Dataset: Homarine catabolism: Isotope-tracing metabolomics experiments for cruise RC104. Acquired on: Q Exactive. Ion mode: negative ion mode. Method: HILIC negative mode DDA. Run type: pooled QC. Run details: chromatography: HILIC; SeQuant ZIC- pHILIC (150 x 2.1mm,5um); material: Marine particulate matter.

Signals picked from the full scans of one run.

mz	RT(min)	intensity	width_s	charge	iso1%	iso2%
226.073	22.80	2.1e4	17	-	-	-
211.062	22.80	1.7e4	36	-	-	-
232.924	22.80	1.3e4	10	-	-	-
214.080	22.82	9.5e4	23	-	-	-
146.046	22.82	1.7e4	21	-	-	-
120.032	22.82	1.6e4	13	-	-	-
154.971	22.86	3.1e4	80	-	-	-
61.014	22.86	2.3e4	44	-	-	-
116.958	22.86	2.3e4	53	-	-	-
200.957	22.86	1.5e4	19	-	-	-
82.048	22.86	1.3e4	22	-	-	-
165.018	22.86	1.3e4	14	-	-	-
211.280	22.90	2.2e4	17	-	-	-
256.947	22.90	1.9e4	31	-	-	-
273.925	22.90	1.7e4	21	-	-	-
114.055	22.90	1.6e4	23	-	-	-
157.011	22.90	1.5e4	14	-	-	-
151.025	22.90	1.5e4	14	-	-	-
262.907	22.90	1.4e4	9	-	-	-
103.998	22.90	1.4e4	68	-	-	-
123.066	22.90	1.3e4	17	-	-	-
266.944	22.93	1.5e4	48	-	-	-
107.060	22.93	1.4e4	20	-	-	-
61.026	22.93	1.4e4	28	-	-	-
61.004	22.93	1.4e4	12	-	-	-
192.975	22.93	1.3e4	13	-	-	-
61.998	22.95	2.2e4	9	-	-	-
156.907	22.95	1.5e4	26	-	-	-
132.029	22.95	1.4e4	41	-	-	-
66.017	22.97	2.0e4	17	-	-	-
282.898	22.97	1.8e4	13	-	-	-
124.058	22.97	1.3e4	13	-	-	-
261.891	22.97	1.3e4	20	-	-	-
174.965	22.99	3.9e4	14	-	-	-
265.910	22.99	2.0e4	48	-	-	-
132.039	22.99	1.8e4	14	-	-	-
223.083	22.99	1.7e4	13	-	-	-
215.057	22.99	1.6e4	9	-	-	-
99.007	22.99	1.6e4	38	-	-	-
284.942	22.99	1.6e4	37	-	-	-
